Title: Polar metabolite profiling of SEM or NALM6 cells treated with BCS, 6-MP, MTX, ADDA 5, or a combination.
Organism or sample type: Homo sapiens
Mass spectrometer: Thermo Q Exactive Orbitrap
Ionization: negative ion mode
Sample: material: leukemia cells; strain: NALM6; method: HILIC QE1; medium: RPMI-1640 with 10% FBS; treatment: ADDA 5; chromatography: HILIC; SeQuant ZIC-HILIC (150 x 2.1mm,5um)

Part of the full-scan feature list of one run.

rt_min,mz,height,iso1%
5.67,226.997,3.4e6,-
5.67,409.044,3.1e6,-
5.67,365.037,1.6e6,25
5.67,364.053,1.2e6,24
5.67,228.994,1.1e6,-
5.67,401.058,9.3e5,-
5.67,321.047,6.4e5,-
5.67,277.019,5.6e5,-
5.67,254.016,5.4e5,-
5.67,275.041,4.9e5,-
5.67,72.993,4.4e5,-
5.67,381.031,4.3e5,-
5.67,263.041,4.2e5,-
5.69,277.944,4.5e5,-
5.72,174.017,4.8e6,-
5.78,726.995,5.2e6,34
5.78,335.017,3.0e6,-
5.78,144.002,2.5e6,17
5.78,172.025,2.4e6,-
5.78,409.044,2.1e6,-
5.78,138.002,2.0e6,-
5.78,586.993,1.8e6,-
5.78,277.009,1.6e6,-
5.78,155.993,1.5e6,-
5.78,366.971,1.4e6,20
5.78,760.965,1.3e6,-
5.78,142.015,1.3e6,-
5.78,229.987,1.3e6,-
5.78,350.993,1.2e6,-
5.78,110.025,1.2e6,-
5.78,245.016,1.1e6,-
5.78,106.996,1.1e6,-
5.78,364.053,1.1e6,-
5.78,348.030,8.9e5,-
5.78,154.981,8.1e5,-
5.78,351.012,7.3e5,25
5.78,167.994,6.7e5,-
5.78,261.010,6.5e5,10
5.78,112.954,6.4e5,-
5.78,246.024,6.2e5,-
5.78,322.981,5.4e5,-
5.78,156.002,5.2e5,-
5.78,200.998,5.2e5,-
5.78,131.024,5.1e5,-
5.78,303.975,4.8e5,-
5.78,212.057,4.8e5,-
5.78,427.941,4.7e5,-
5.78,161.036,4.2e5,-
5.78,393.038,4.2e5,-
5.78,232.974,4.2e5,-
5.80,537.010,4.7e6,25
5.80,273.006,4.5e5,-
5.81,190.036,6.9e6,-
5.81,85.030,6.9e6,6
5.81,383.048,6.1e6,15
5.81,102.020,3.6e6,-
5.81,87.009,3.5e6,-
5.81,226.997,3.2e6,-
5.81,365.037,1.7e6,-
5.81,209.031,1.4e6,-
5.81,71.014,1.3e6,-
5.81,228.994,1.1e6,-
5.81,163.025,1.1e6,-
5.81,112.012,9.4e5,-
5.81,401.058,9.0e5,14
5.81,117.019,9.0e5,-
5.81,141.017,8.5e5,-
5.81,189.004,8.3e5,-
5.81,254.016,7.0e5,-
5.81,161.009,5.4e5,-
5.81,130.015,5.2e5,-
5.81,100.012,4.9e5,-
5.83,272.003,2.9e6,-
5.89,349.014,4.6e5,-
5.91,154.015,4.8e6,8
5.91,154.999,4.8e6,9
5.91,85.030,4.3e6,-
5.91,122.086,4.1e6,-
5.91,87.009,3.3e6,-
5.91,138.986,2.8e6,-
5.91,226.997,2.5e6,6
5.91,152.989,2.4e6,-
5.91,127.004,2.3e6,-
5.91,165.041,2.3e6,-
5.91,102.020,1.9e6,-
5.91,110.025,1.5e6,-
5.91,126.986,1.4e6,-
5.91,170.010,1.2e6,-
5.91,124.988,1.2e6,-
5.91,115.004,1.1e6,-
5.91,255.233,9.3e5,-
5.91,83.025,8.8e5,-
5.91,130.087,8.7e5,-
5.91,123.009,8.3e5,-
5.91,130.015,7.8e5,-
5.91,154.981,7.7e5,-
5.91,792.936,7.5e5,-
5.91,148.033,7.4e5,-
5.91,200.998,5.8e5,-
5.91,116.983,5.6e5,-
5.91,137.105,4.7e5,-
5.91,152.035,4.6e5,-
5.91,169.008,4.5e5,-
5.94,246.023,8.3e5,-
5.97,216.015,7.2e5,-
5.97,168.013,4.3e5,-
5.97,111.020,4.3e5,-
5.99,383.048,4.5e6,-
5.99,217.021,4.3e6,-
5.99,169.992,4.1e6,-
5.99,110.958,3.9e6,-
5.99,276.988,3.9e6,6
5.99,155.993,3.5e6,-
5.99,382.966,3.4e6,-
5.99,181.992,3.4e6,-
5.99,390.038,3.2e6,-
5.99,316.040,3.2e6,13
5.99,426.938,3.1e6,24
5.99,226.997,3.1e6,-
5.99,110.991,3.0e6,-
5.99,373.022,2.9e6,14
5.99,116.072,2.7e6,-
5.99,260.993,2.7e6,14
5.99,123.999,2.7e6,-
5.99,138.002,2.7e6,-
5.99,167.994,2.3e6,-
5.99,192.023,2.3e6,17
5.99,246.023,2.0e6,15
5.99,106.996,1.9e6,-
5.99,187.022,1.8e6,-
5.99,245.031,1.8e6,16
5.99,141.017,1.8e6,-
5.99,538.014,1.7e6,-
5.99,261.010,1.7e6,8
5.99,71.014,1.6e6,-
5.99,212.057,1.5e6,-
5.99,289.038,1.4e6,9
5.99,245.016,1.4e6,-
5.99,161.009,1.2e6,-
5.99,416.948,1.2e6,-
5.99,305.052,1.1e6,-
5.99,168.984,1.0e6,-
5.99,228.994,9.6e5,-
5.99,365.036,9.1e5,-
5.99,185.987,8.4e5,-
5.99,372.026,7.4e5,-
5.99,319.004,7.3e5,-
5.99,189.004,7.2e5,-
5.99,122.991,7.1e5,-
5.99,458.903,6.7e5,29
5.99,379.978,6.5e5,-
5.99,295.886,6.0e5,-
5.99,390.050,5.9e5,-
5.99,294.994,5.9e5,-
5.99,98.743,5.8e5,-
5.99,141.020,5.7e5,-
5.99,161.036,5.5e5,-
5.99,362.042,5.2e5,-
5.99,557.023,5.2e5,30
5.99,297.883,5.1e5,-
5.99,293.176,4.7e5,25
5.99,259.046,4.6e5,-
5.99,201.026,4.6e5,-
5.99,198.004,4.5e5,-
5.99,345.028,4.5e5,-
5.99,163.077,4.4e5,-
5.99,219.015,4.2e5,-
6.04,274.057,6.7e5,-
6.05,272.003,1.4e6,-
6.10,272.003,9.2e5,-
6.15,355.053,5.5e6,11
6.15,233.031,5.0e6,-
6.15,337.042,4.3e6,13
6.15,276.017,2.4e6,-
6.15,259.985,1.8e6,-
6.15,226.997,1.5e6,-
6.15,228.994,4.2e5,-
6.18,163.025,7.0e6,-
6.18,145.014,6.6e6,-
6.18,99.009,3.8e6,-
6.18,120.070,1.9e6,-
6.18,127.004,1.8e6,-
6.21,382.966,7.2e6,10
6.21,363.039,6.9e6,9
6.21,247.027,6.1e6,-
6.21,89.025,6.0e6,-
6.21,321.001,3.6e6,-
6.21,231.051,3.5e6,10
6.21,555.021,3.4e6,21
6.21,323.063,3.3e6,-
6.21,291.036,3.2e6,10
6.21,269.040,3.1e6,-
6.21,335.044,3.0e6,8
6.21,105.019,3.0e6,-
6.21,275.041,3.0e6,-
6.21,228.013,2.3e6,-
6.21,505.003,2.3e6,23
6.21,245.031,2.3e6,-
6.21,378.988,2.2e6,14
6.21,362.043,1.9e6,-
